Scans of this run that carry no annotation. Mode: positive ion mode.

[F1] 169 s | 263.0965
+++ > 20 %: m/z 212.0829	263.0980
++ 5–20 %: m/z 139.0524	146.0418	159.0500	161.0661	168.0514	181.0606	183.0792	189.0467	190.0646	203.0796	234.0901	240.0964

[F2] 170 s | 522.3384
+++ > 20 %: m/z 89.0594	133.0858	177.1124	503.3066	504.3099	520.3331
++ 5–20 %: m/z 221.1381	522.3388
+ ≤ 5 %: m/z 87.0439	265.1638	271.1315	309.1903	459.2794	505.3146

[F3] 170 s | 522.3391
+++ > 20 %: m/z 89.0595	133.0856	177.1120	503.3061	504.3099	520.3326
++ 5–20 %: m/z 221.1383	271.1310
+ ≤ 5 %: m/z 87.0441	134.0893	265.1644	459.2787	505.3110	522.3380

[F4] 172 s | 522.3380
+++ > 20 %: m/z 89.0595	133.0857	177.1113	503.3060	504.3087	520.3328
++ 5–20 %: m/z 221.1385	505.3096
+ ≤ 5 %: m/z 87.0440	134.0881	265.1641	309.1904	459.2789	522.3381

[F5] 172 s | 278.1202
+++ > 20 %: m/z 278.1204
++ 5–20 %: m/z 146.0413	159.0500	168.0539	181.0396	181.0624	183.0778	196.0853	205.0928	225.0892	227.1019	247.1023	249.1167	251.0752

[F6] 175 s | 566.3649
+++ > 20 %: m/z 89.0595	133.0858	547.3328	564.3591
++ 5–20 %: m/z 177.1120	221.1374	548.3357	566.3652
+ ≤ 5 %: m/z 87.0438	134.0893	265.1642	293.1447	353.2170	549.3392

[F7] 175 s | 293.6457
+++ > 20 %: m/z 145.0183	163.0269	189.0450	196.0834	207.0529	218.0980	233.0685	249.1182	251.0803	271.1295	277.0953
++ 5–20 %: m/z 161.0648	181.0364	240.1126

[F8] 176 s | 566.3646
+++ > 20 %: m/z 89.0594	133.0858	547.3323	564.3584
++ 5–20 %: m/z 177.1119	548.3357	566.3631
+ ≤ 5 %: m/z 87.0444	134.0898	221.1387	265.1640	309.1885	503.3050	549.3366

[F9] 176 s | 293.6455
+++ > 20 %: m/z 89.0599	163.0280	189.0413	207.0522	233.0751	249.1194	251.0787	271.1305	277.0948
++ 5–20 %: m/z 181.0386	196.0874	205.0905	218.0966	240.1156

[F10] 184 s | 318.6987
+++ > 20 %: m/z 89.0593	124.0809	133.0858	155.0988	177.1116
++ 5–20 %: m/z 80.0545	102.0674	134.0893	146.0941	221.1394
+ ≤ 5 %: m/z 87.0440	90.0620	164.1046	199.1251

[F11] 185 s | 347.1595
+++ > 20 %: m/z 347.1646
++ 5–20 %: m/z 147.0391	345.1604
+ ≤ 5 %: m/z 80.0511	89.0596	155.1032	160.0468	177.1161	204.0648	226.0842	235.0946	295.1454	336.6776	337.1760

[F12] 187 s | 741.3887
+++ > 20 %: m/z 741.3867
+ ≤ 5 %: m/z 134.0925	221.1468	306.0556	325.0830	437.3970	463.9092	615.9927	626.0655	715.8831	721.4106	732.2792	738.4536	739.4329

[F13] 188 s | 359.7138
+++ > 20 %: m/z 89.0590	133.0853	144.0766	166.0909	188.1035	210.1171	337.1701	351.1979
++ 5–20 %: m/z 134.0900	177.1096	207.0535	218.0999	232.1307	351.6981

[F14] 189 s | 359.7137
+++ > 20 %: m/z 89.0589	133.0851	144.0768	166.0906	177.1134	188.1029	210.1164	351.2002
++ 5–20 %: m/z 207.0554	232.1304	251.0807	337.1693	337.6758	351.7006

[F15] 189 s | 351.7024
+++ > 20 %: m/z 89.0594	133.0858	144.0774	166.0907	177.1110	188.1035
++ 5–20 %: m/z 210.1159	221.1393	232.1310
+ ≤ 5 %: m/z 90.0627	175.0961	261.1320	265.1688	283.1729

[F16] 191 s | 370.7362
+++ > 20 %: m/z 89.0593	133.0857	177.1119
++ 5–20 %: m/z 102.0673	144.0764	146.0928	155.0997	166.0896	188.1032	199.1257	221.1382	243.1490	362.2275	369.1825

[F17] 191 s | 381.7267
+++ > 20 %: m/z 89.0592	133.0854	144.0767	166.0904	177.1118	188.1032	210.1177	232.1301	373.2138
++ 5–20 %: m/z 175.0947	221.1361	233.0688	359.1849	373.7145

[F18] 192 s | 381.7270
+++ > 20 %: m/z 89.0598	133.0854	144.0778	166.0913	177.1114	188.1032	210.1137	232.1269	373.2149
++ 5–20 %: m/z 221.1379	254.1421	351.1972	359.1784	373.7185

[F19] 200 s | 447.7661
+++ > 20 %: m/z 89.0594	133.0858	166.0889	177.1119	188.1036	210.1155	221.1395	232.1304	439.2538	439.7550
++ 5–20 %: m/z 144.0738	254.1432	276.1547	298.1665

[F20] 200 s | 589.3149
+++ > 20 %: m/z 133.0854	578.3246	578.8258	586.3045	586.8076	589.3136
++ 5–20 %: m/z 89.0600	111.0435	177.1096	393.2147	437.2354	579.3253	587.3056
+ ≤ 5 %: m/z 305.1578

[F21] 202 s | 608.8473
+++ > 20 %: m/z 89.0596	133.0855	177.1126	589.3422	597.8559	600.3369	600.8361	601.3417
++ 5–20 %: m/z 217.1054	261.1320	375.1937	437.2349	525.3088	598.3673

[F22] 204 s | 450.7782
+++ > 20 %: m/z 89.0592	133.0858	155.0985	177.1128	199.1252	221.1384
++ 5–20 %: m/z 80.0533	87.0419	102.0673	111.0739	124.0797	131.0682	146.0945	243.1515

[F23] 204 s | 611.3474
+++ > 20 %: m/z 89.0596	133.0853	177.1116	239.1497	287.1474	331.1723	600.3359	600.8354	608.3211	608.8132
++ 5–20 %: m/z 243.1253	327.1992	437.2384	609.3161

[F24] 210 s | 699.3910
+++ > 20 %: m/z 89.0597	133.0858	177.1125	349.1855	688.3871	688.8895	689.3913	696.3707	696.8799	697.3958
++ 5–20 %: m/z 305.1589	393.2112	437.2316	481.2686

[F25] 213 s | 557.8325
+++ > 20 %: m/z 89.0600	133.0858	144.0767	166.0901	177.1112	188.1041	210.1152	254.1415	546.8403	547.3481	549.3192	549.8237	550.3206	557.8265

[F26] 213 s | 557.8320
+++ > 20 %: m/z 89.0598	133.0850	166.0902	188.1028	546.8452	549.3225	549.8221	557.8323
++ 5–20 %: m/z 177.1115	210.1167	232.1325	254.1415	276.1584	547.3566

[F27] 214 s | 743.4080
+++ > 20 %: m/z 89.0589	732.4169	732.9139	740.3929	740.9189	741.4347	743.4064
++ 5–20 %: m/z 133.0847	155.0694	177.1104	481.2630	525.2842	733.4162
+ ≤ 5 %: m/z 437.2293

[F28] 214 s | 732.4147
+++ > 20 %: m/z 89.0591	133.0851	177.1106	481.2632	525.2865	569.3212	721.4106	721.9219	729.9339	732.4067
++ 5–20 %: m/z 87.0428	178.1171	437.2386	730.4406

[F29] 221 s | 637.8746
+++ > 20 %: m/z 89.0597	133.0854	166.0891	177.1106	221.1385
++ 5–20 %: m/z 124.0808	144.0768	175.0950	188.1040	199.1239	232.1318	254.1437	265.1605	637.8671

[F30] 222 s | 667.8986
+++ > 20 %: m/z 89.0592	133.0853	656.8984	659.3815	665.4217	665.9245	667.8965
++ 5–20 %: m/z 90.0617	144.0783	177.1149	188.1019	659.8743	660.3906	666.3392

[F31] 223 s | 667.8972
+++ > 20 %: m/z 89.0596	133.0856	175.0962	177.1132	221.1350	243.1525	656.9073	659.3854	665.4260	665.9313	667.8959
++ 5–20 %: m/z 124.0800	146.0946	265.1619

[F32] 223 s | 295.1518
+++ > 20 %: m/z 295.1483
++ 5–20 %: m/z 102.0910	125.0915	190.0748	192.9173	193.1212	195.0532	217.0895	232.0870	244.0656	245.9889	261.1149	293.1737
+ ≤ 5 %: m/z 81.0685

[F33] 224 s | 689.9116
+++ > 20 %: m/z 89.0596	133.0851	678.9227	681.4012	687.4286	687.9354	689.9140
++ 5–20 %: m/z 177.1123	221.1326	415.2567	445.1606	679.4192	681.9021	682.4045

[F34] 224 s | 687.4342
+++ > 20 %: m/z 89.0598	133.0841	177.1116	239.1525	361.7252	681.4074	682.4093	687.4395
++ 5–20 %: m/z 221.1381	237.1331	251.0830	254.1425	321.1479	679.4205

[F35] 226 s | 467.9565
+++ > 20 %: m/z 89.0592	124.0807	133.0869	166.0892	177.1120	199.1259	215.1276	221.1364
++ 5–20 %: m/z 87.0419	102.0679	155.0981	210.1139	232.1289	453.2700

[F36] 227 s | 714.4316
+++ > 20 %: m/z 89.0589	124.0820	133.0882	177.1134	199.1255	221.1400	222.1365	239.1497	604.3878	697.3560	703.4084	703.9127	711.9264	712.4269

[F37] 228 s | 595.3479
+++ > 20 %: m/z 345.1799	470.2622	471.2678	595.3547
++ 5–20 %: m/z 166.0858	285.1573	346.1822	593.3470
+ ≤ 5 %: m/z 212.1336	272.1497	284.1523	344.1686	469.2533	528.2735

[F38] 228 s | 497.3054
+++ > 20 %: m/z 80.0538	89.0588	124.0801	133.0853	177.1147	188.1043
++ 5–20 %: m/z 102.0660	155.0998	166.0913	210.1184	215.1263	221.1400	232.1293	254.1431

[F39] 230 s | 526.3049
+++ > 20 %: m/z 89.0596	133.0858	166.0919	177.1119	251.0818
++ 5–20 %: m/z 102.0682	124.0787	144.0795	146.0925	188.1027	265.1676	276.1557	465.2954	511.3348

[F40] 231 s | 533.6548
+++ > 20 %: m/z 89.0604	133.0857	144.0769	177.1116	210.1215	221.1416	254.1443
++ 5–20 %: m/z 102.0669	134.0871	234.1222	283.1684	321.1264	331.1737	531.3077

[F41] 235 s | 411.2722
+++ > 20 %: m/z 411.2734
++ 5–20 %: m/z 117.0684	149.0953	175.1751	331.1945
+ ≤ 5 %: m/z 102.0686	135.0465	160.1115	199.1758	239.1540	251.1681	301.2407	308.1425	407.4325

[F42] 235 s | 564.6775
+++ > 20 %: m/z 89.0591	102.0670	124.0804	133.0858	177.1122	243.1518
++ 5–20 %: m/z 80.0536	87.0418	103.0368	111.0735	146.0936	155.0945	164.1059	265.1660

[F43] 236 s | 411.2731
+++ > 20 %: m/z 411.2731
++ 5–20 %: m/z 265.0755	407.1345	409.2661
+ ≤ 5 %: m/z 87.0437	149.1333	199.1352	206.9905	238.1082	308.0272	322.1050	351.2389	387.1053	394.2660

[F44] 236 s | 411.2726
+++ > 20 %: m/z 411.2725
++ 5–20 %: m/z 81.0622	95.0861	100.9470	161.1321	199.1369	251.1348	265.0763	281.2016	331.2128	348.0371	375.0234	409.2384	409.2573

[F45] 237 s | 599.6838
+++ > 20 %: m/z 89.0599	124.0796	133.0845	177.1130	215.1298	232.1279
++ 5–20 %: m/z 144.0753	155.0947	188.1056	190.1175	199.1258	221.1337	243.1503	599.6834

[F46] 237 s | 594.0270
+++ > 20 %: m/z 89.0597	111.0724	124.0815	133.0857	155.0991	177.1130	221.1377	265.1628
++ 5–20 %: m/z 80.0570	87.0423	166.0926	199.1243	243.1521	283.1727

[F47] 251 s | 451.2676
+++ > 20 %: m/z 451.2658
++ 5–20 %: m/z 133.0846	191.0853	349.2372	403.1493	449.2519	449.3324
+ ≤ 5 %: m/z 168.1761	207.0258	269.0339	271.1523	340.9981	404.1404	416.1581

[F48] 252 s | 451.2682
+++ > 20 %: m/z 451.2675
++ 5–20 %: m/z 97.0682	133.0861	174.1247	189.0170	196.1177	258.1014	274.1389	298.1773	362.2451	395.0307	402.2973	403.7289	415.0690

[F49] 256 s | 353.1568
+++ > 20 %: m/z 353.1576
++ 5–20 %: m/z 93.0687	95.0450	111.0764	131.0858	147.0792	151.1158	171.0079	199.0253	248.9156	293.1351	294.1339	317.2462	320.1721

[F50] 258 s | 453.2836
+++ > 20 %: m/z 451.2705	453.2827
++ 5–20 %: m/z 99.0799	102.0674	124.1158	183.0649	213.1580	221.1642	294.1598	337.1968	393.2595
+ ≤ 5 %: m/z 223.1586	352.2783	380.3154

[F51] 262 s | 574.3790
+++ > 20 %: m/z 133.0854	143.1060	574.3840
++ 5–20 %: m/z 89.0553	120.0748	160.0334	166.0919	181.1063	188.0974	221.1422	310.1875	454.3051	558.3566	572.0325

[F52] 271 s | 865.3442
+++ > 20 %: m/z 865.3361
++ 5–20 %: m/z 133.0861	135.0948	177.1104	210.1135	301.0389	385.1396	389.0453	435.1743	521.1812	522.7972	710.9758	768.4904	861.3607

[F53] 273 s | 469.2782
+++ > 20 %: m/z 158.0830	195.0589	381.1879	467.2674	469.2757
++ 5–20 %: m/z 103.0489	112.0756	121.1041	142.0854	245.0287	247.9739	371.2361	412.7722	420.2279

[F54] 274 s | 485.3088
+++ > 20 %: m/z 482.3405	485.3064
++ 5–20 %: m/z 93.0710	111.0847	155.0098	158.0830	187.1494	201.1645	211.1435	250.1920	427.0874	454.2953	471.3520	483.0748

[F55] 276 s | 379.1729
+++ > 20 %: m/z 177.1289	319.1491	379.1748
++ 5–20 %: m/z 119.0832	121.1026	133.9731	179.1378	259.1326	267.1276	279.1124	320.1622	355.1942	361.1797	377.2021

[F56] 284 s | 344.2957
+++ > 20 %: m/z 240.2337
++ 5–20 %: m/z 241.2360
+ ≤ 5 %: m/z 129.0356	181.0929	183.1707	207.1379	230.2813	233.1874	243.0077	247.1675	257.1210	313.2821	325.2577	327.2176

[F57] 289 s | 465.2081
+++ > 20 %: m/z 304.2611	305.2721	465.2146
++ 5–20 %: m/z 144.0779	147.1113	172.0646	235.1568	251.1368	313.1221	349.1660	350.2652	406.1997	450.3274	462.9445

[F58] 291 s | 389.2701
+++ > 20 %: m/z 97.0636	109.0626	387.2035	387.2313	389.2728
++ 5–20 %: m/z 136.0641	157.0993	159.0797	165.0777	173.1294	183.1213	353.2454	369.2431	371.2618

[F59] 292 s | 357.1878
+++ > 20 %: m/z 357.1866
++ 5–20 %: m/z 99.0772	203.1305	291.1031	355.2052	355.2498
+ ≤ 5 %: m/z 95.0857	109.0986	133.1046	137.1295	162.0522	333.1712	355.0862	355.1520

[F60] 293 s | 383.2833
+++ > 20 %: m/z 171.1377
++ 5–20 %: m/z 172.1407	365.2510
+ ≤ 5 %: m/z 89.0584	133.0859	366.2518	381.1901

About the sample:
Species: Homo sapiens
Mass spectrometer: maXis
Study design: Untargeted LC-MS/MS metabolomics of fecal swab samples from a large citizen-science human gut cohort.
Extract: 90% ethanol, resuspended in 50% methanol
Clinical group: unhealthy (not otherwise specified)
Material: feces
Project: AmericanGut3K dataset
Accession: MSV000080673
